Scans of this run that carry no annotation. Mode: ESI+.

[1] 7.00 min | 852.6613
{"ions": [[184.0734, 15], [669.6160, 2], [753.5601, 2], [792.5194, 2], [793.4921, 5], [793.6028, 2], [794.6052, 100], [796.6331, 2], [818.6060, 2], [835.5994, 2], [852.6526, 45]]}

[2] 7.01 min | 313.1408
{"ions": [[91.0566, 75], [121.0292, 8], [149.0239, 100], [205.0887, 31], [271.9404, 5]]}

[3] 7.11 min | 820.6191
{"ions": [[184.0733, 20], [762.6002, 36], [820.6218, 100]]}

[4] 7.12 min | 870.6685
{"ions": [[184.0731, 11], [812.6146, 100], [870.6594, 30]]}

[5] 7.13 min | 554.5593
{"ions": [[252.2692, 2], [253.2724, 4], [264.2686, 22], [265.2718, 37], [266.2762, 18], [282.2789, 3], [283.2839, 5], [284.2870, 3], [506.5207, 3], [518.5193, 11], [534.5264, 4], [536.5314, 100]]}

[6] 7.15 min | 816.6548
{"ions": [[184.0739, 17], [522.3553, 2], [633.5280, 2], [757.5159, 10], [758.5682, 9], [760.5808, 49], [773.5303, 1], [816.6429, 100]]}

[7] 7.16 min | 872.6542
{"ions": [[184.0737, 15], [185.0764, 1], [772.6210, 2], [785.6469, 3], [785.6798, 1], [813.6050, 1], [813.6345, 2], [814.6229, 32], [842.5824, 1], [872.6517, 100]]}

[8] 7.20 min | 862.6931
{"ions": [[184.0740, 80], [579.5373, 9], [657.5682, 9], [678.5372, 9], [679.5491, 12], [679.5834, 8], [762.5997, 72], [763.6031, 100], [789.6182, 13], [802.5199, 9], [802.5461, 8], [803.5352, 19], [803.5660, 13]]}

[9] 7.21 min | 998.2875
{"ions": [[184.0746, 1], [207.0318, 2], [221.0798, 1], [223.0550, 1], [223.0683, 1], [266.9996, 3], [281.0518, 8], [297.0823, 4], [341.0035, 2], [341.0174, 4], [355.0696, 22], [371.1019, 20], [389.1172, 1], [415.0509, 1], [429.0901, 14], [429.1150, 2], [445.1176, 15], [503.1082, 11], [519.1555, 2], [812.6168, 1], [963.2549, 7], [981.5795, 3], [998.2869, 100]]}

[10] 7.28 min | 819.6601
{"ions": [[184.0742, 6], [185.0748, 3], [504.3520, 4], [506.3759, 3], [579.5325, 100], [634.5850, 9], [639.6228, 2], [716.4642, 5], [720.5514, 59], [759.5016, 10], [759.5233, 3], [760.5153, 7], [760.5490, 12], [761.5868, 29], [761.6519, 8], [776.5401, 3], [790.5161, 3]]}

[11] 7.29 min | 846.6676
{"ions": [[184.0738, 14], [788.6160, 100]]}

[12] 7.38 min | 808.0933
{"ions": [[184.0742, 7], [492.3528, 2], [504.3326, 3], [504.3539, 2], [505.3436, 4], [506.3563, 5], [507.3586, 2], [579.5135, 2], [579.5404, 3], [624.5685, 21], [625.5187, 6], [665.9551, 2], [720.5502, 2], [723.4894, 3], [748.5651, 30], [749.4980, 5], [778.0753, 2], [780.5536, 2], [782.5610, 3], [782.5894, 3], [782.6567, 2], [784.6204, 2], [788.5828, 2], [788.6143, 2], [804.5556, 4], [805.0645, 2], [805.6713, 4], [808.0913, 100]]}

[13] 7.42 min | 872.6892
{"ions": [[184.0731, 14], [814.6311, 100]]}

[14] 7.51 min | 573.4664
{"ions": [[59.0634, 33], [520.3139, 19], [538.5057, 5], [573.4703, 100]]}

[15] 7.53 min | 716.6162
{"ions": [[100.1135, 31], [385.0127, 2], [575.4968, 4], [575.5239, 4], [609.2482, 6], [609.2770, 2], [615.4941, 3], [716.6165, 100]]}

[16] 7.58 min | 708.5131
{"ions": [[439.2019, 5], [495.2653, 20], [551.3273, 26], [607.3900, 39], [663.4531, 77], [667.2392, 3], [708.5121, 100]]}

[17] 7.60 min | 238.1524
{"ions": [[84.0846, 7], [87.0439, 10], [180.1146, 5], [196.1428, 31], [238.1508, 100]]}

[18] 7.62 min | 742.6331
{"ions": [[100.1134, 29], [184.0726, 100], [601.5241, 44], [627.5314, 20], [627.5580, 15], [689.5123, 5], [707.4897, 48], [742.6310, 79]]}

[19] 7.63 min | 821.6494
{"ions": [[184.0751, 3], [185.0769, 1], [638.5703, 2], [762.5730, 11], [762.6029, 8], [762.6555, 1], [763.5969, 16], [765.6060, 1], [770.5247, 1], [792.1202, 1], [821.6400, 100]]}

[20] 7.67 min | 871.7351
{"ions": [[184.0733, 19], [813.6847, 100], [871.7366, 13]]}

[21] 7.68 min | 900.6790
{"ions": [[184.0722, 13], [602.3609, 2], [795.6778, 1], [813.6798, 37], [900.6746, 100]]}

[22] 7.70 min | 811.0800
{"ions": [[184.0731, 23], [626.5814, 12], [627.5285, 4], [627.5874, 68], [750.5839, 12], [751.5781, 100], [786.5879, 4], [787.6680, 4]]}

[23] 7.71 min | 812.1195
{"ions": [[124.9983, 2], [184.0734, 100], [185.0757, 4], [626.5908, 12], [627.5922, 17], [628.5892, 28], [630.6326, 2], [631.6259, 5], [652.5855, 5], [652.6014, 3], [653.6075, 8], [750.5755, 17], [750.6122, 6], [751.5537, 4], [751.5836, 15], [752.5907, 47], [776.5786, 14], [776.6131, 5], [777.5896, 15], [787.6718, 79], [788.6161, 3], [788.6724, 47], [788.7371, 4], [790.6142, 2], [809.6514, 88], [809.7018, 3], [810.5934, 4], [812.1125, 7]]}

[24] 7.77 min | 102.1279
{"ions": [[58.0681, 14], [60.0479, 53], [60.0847, 13], [72.0825, 2], [74.0997, 8], [102.1297, 100]]}

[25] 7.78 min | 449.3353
{"ions": [[59.0655, 100], [350.3468, 12], [366.1770, 4], [418.8299, 17], [419.3052, 13], [419.3362, 26]]}

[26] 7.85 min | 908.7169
{"ions": [[184.0742, 8], [430.3343, 3], [490.3570, 12], [848.6258, 4], [850.6678, 100], [908.7195, 14]]}

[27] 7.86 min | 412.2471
{"ions": [[55.0589, 4], [83.0863, 9], [100.1122, 73], [395.1912, 19], [412.2506, 100]]}

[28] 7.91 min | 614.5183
{"ions": [[100.1140, 6], [313.2727, 16], [314.2781, 29], [315.2810, 15], [339.2885, 12], [340.2944, 25], [341.2957, 20], [578.5255, 6], [579.3702, 3], [579.5264, 100], [597.5421, 9]]}

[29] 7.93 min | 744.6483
{"ions": [[83.0871, 2], [100.1142, 22], [125.0011, 1], [184.0731, 16], [321.3196, 1], [325.2793, 2], [339.2856, 7], [341.3018, 1], [346.2155, 1], [353.2994, 1], [406.3069, 4], [504.3607, 1], [551.5015, 1], [603.5324, 10], [617.5239, 1], [629.5577, 1], [640.5005, 2], [684.5064, 1], [691.4914, 1], [709.5267, 3], [727.6147, 2], [744.6431, 100]]}

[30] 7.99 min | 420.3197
{"ions": [[59.0673, 3], [88.1179, 4], [129.0187, 11], [149.0203, 10], [162.9496, 10], [224.9439, 9], [264.2708, 14], [268.9707, 13], [294.9726, 7], [301.2059, 14], [313.0031, 33], [321.2120, 7], [325.0417, 35], [337.0661, 7], [337.1814, 4], [378.2348, 8], [403.1471, 16], [411.3161, 33], [420.3159, 100]]}

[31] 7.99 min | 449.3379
{"ions": [[59.0633, 41], [420.3110, 3], [449.3409, 100]]}

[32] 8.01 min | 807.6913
{"ions": [[184.0736, 3], [185.0760, 1], [387.2839, 2], [388.2923, 2], [420.3236, 1], [448.3453, 1], [618.6265, 1], [624.4877, 1], [624.5243, 1], [624.5675, 1], [624.6213, 3], [624.6472, 1], [643.5214, 1], [666.5973, 1], [725.5511, 1], [747.4828, 1], [747.5605, 1], [748.4874, 1], [748.5184, 1], [748.5428, 2], [748.5646, 1], [748.6191, 13], [772.4174, 1], [807.6845, 100]]}

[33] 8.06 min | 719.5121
{"ions": [[250.2527, 2], [262.2537, 23], [280.2639, 4], [319.1988, 4], [321.2112, 12], [584.5703, 13], [602.5870, 100], [620.6016, 37], [628.5953, 2], [659.4910, 14], [719.5188, 40]]}

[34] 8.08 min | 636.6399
{"ions": [[59.0639, 11], [250.2591, 4], [252.2703, 5], [264.2689, 35], [281.2961, 3], [282.2822, 10], [299.3083, 3], [337.2808, 3], [339.2774, 3], [537.5265, 8], [588.5884, 3], [600.6079, 11], [601.5081, 7], [618.6169, 89], [619.5314, 2], [636.6347, 100]]}

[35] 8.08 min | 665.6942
{"ions": [[88.1141, 6], [245.0969, 3], [262.2559, 3], [291.2725, 2], [337.2752, 7], [338.2713, 4], [339.2916, 21], [340.2954, 19], [365.3097, 16], [366.3107, 21], [367.3122, 6], [368.3266, 9], [553.3425, 2], [566.5684, 4], [566.5880, 7], [578.5895, 12], [602.5827, 11], [620.5909, 4], [629.5647, 3], [630.5479, 100], [647.6013, 3], [648.5651, 29], [665.6859, 10]]}

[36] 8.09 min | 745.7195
{"ions": [[262.2536, 12], [264.2686, 10], [282.2800, 2], [598.5939, 3], [610.5933, 9], [628.6016, 100], [646.6125, 33], [745.7194, 26]]}

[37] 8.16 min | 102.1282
{"ions": [[57.0735, 1], [58.0679, 15], [59.9030, 1], [60.0480, 45], [60.0836, 17], [72.0834, 2], [74.0984, 13], [84.0854, 1], [102.1295, 100]]}

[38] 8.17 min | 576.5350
{"ions": [[233.1892, 5], [277.2148, 6], [559.3652, 11], [559.3889, 7], [576.5396, 100]]}

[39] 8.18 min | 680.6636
{"ions": [[59.0638, 2], [495.2694, 16], [551.3266, 24], [565.5234, 3], [593.5948, 4], [607.3907, 31], [617.5969, 3], [635.6079, 2], [663.4524, 100], [680.6663, 8]]}

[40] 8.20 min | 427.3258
{"ions": [[83.0852, 1], [86.0987, 2], [100.1092, 4], [101.1165, 5], [118.9214, 3], [162.9482, 20], [184.0818, 2], [222.0170, 9], [240.0279, 1], [264.2667, 17], [295.2080, 7], [308.2104, 2], [368.4030, 3], [383.1687, 1], [418.3235, 18], [418.3618, 2], [427.3293, 100]]}

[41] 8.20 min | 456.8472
{"ions": [[162.9463, 16], [166.0663, 2], [184.0694, 5], [264.2661, 3], [418.3290, 35], [427.3289, 100], [456.8475, 27]]}

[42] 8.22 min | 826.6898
{"ions": [[184.0733, 44], [614.6191, 3], [646.6395, 3], [654.6164, 13], [767.5946, 3], [778.6027, 28], [797.6696, 2], [797.6909, 2], [815.6985, 100], [816.7087, 2]]}

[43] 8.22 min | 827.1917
{"ions": [[184.0736, 31], [614.6274, 3], [654.6133, 11], [655.6219, 12], [778.6107, 26], [779.6159, 25], [797.6680, 7], [815.6996, 100], [816.7009, 95], [827.1828, 60]]}

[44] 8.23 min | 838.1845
{"ions": [[632.6298, 2], [654.6146, 68], [655.6221, 12], [778.6076, 100], [779.6071, 22], [838.1815, 16]]}

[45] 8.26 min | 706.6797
{"ions": [[59.0636, 10], [100.1158, 1], [184.0730, 5], [377.2574, 1], [591.5731, 4], [629.5311, 4], [630.6218, 1], [647.5408, 1], [648.6368, 2], [671.5656, 2], [689.5826, 1], [706.6820, 100]]}

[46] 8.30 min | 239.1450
{"ions": [[59.0570, 6], [84.0827, 6], [102.0953, 2], [105.0347, 11], [109.0466, 1], [110.0262, 7], [113.0466, 1], [127.0494, 8], [127.0586, 1], [127.0895, 2], [128.0276, 1], [137.0724, 1], [147.1185, 2], [152.0780, 7], [154.0941, 2], [155.0462, 15], [163.0742, 27], [169.0984, 3], [170.0797, 7], [179.0942, 4], [180.9804, 4], [197.0938, 23], [197.1297, 7], [224.1268, 4], [239.1419, 100]]}

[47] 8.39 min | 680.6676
{"ions": [[59.0635, 13], [100.1124, 1], [264.2683, 2], [265.2536, 1], [268.3027, 1], [381.3020, 2], [495.2562, 1], [495.2836, 1], [551.3315, 2], [581.6089, 3], [603.5393, 1], [604.6035, 3], [607.3961, 4], [622.5978, 1], [622.6224, 1], [662.6450, 1], [663.4534, 13], [680.6664, 100]]}

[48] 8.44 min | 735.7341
{"ions": [[88.1135, 26], [184.0725, 1], [264.2694, 10], [282.2802, 2], [612.6062, 4], [618.6188, 2], [630.6172, 54], [636.6306, 6], [648.6310, 20], [735.7349, 100]]}

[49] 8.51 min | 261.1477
{"ions": [[54.9894, 13], [98.9765, 100], [99.9806, 36], [140.0014, 54], [141.0018, 37], [141.0425, 8], [142.0332, 8], [158.9959, 9], [159.0340, 25], [160.0024, 39], [160.0349, 26], [178.0919, 14], [201.0376, 24], [201.0605, 58]]}

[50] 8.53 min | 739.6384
{"ions": [[59.0620, 31], [59.0721, 8], [88.1097, 10], [100.1095, 4], [100.1154, 11], [132.1414, 15], [282.2774, 100], [370.3546, 52], [556.5081, 51], [581.5203, 35], [630.6160, 9], [634.6544, 82], [654.5967, 14], [654.6180, 32], [670.5919, 19], [704.5701, 91], [722.6254, 29]]}

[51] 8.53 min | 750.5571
{"ions": [[88.1136, 8], [100.1146, 1], [102.1263, 1], [262.2556, 1], [263.2540, 1], [266.2845, 1], [282.2797, 2], [285.3026, 1], [310.3104, 1], [361.2747, 2], [609.5049, 1], [615.6110, 1], [630.6053, 1], [632.6308, 6], [633.6347, 10], [645.6295, 1], [650.6177, 1], [650.6469, 5], [651.6521, 20], [663.4628, 1], [750.5635, 100]]}

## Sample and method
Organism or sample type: Homo sapiens
Sample: material: plasma; treatment: peak exercise; method: reversed-phase LC-MS, positive mode, QTOF; clinical group: scleroderma with PAH
Dataset: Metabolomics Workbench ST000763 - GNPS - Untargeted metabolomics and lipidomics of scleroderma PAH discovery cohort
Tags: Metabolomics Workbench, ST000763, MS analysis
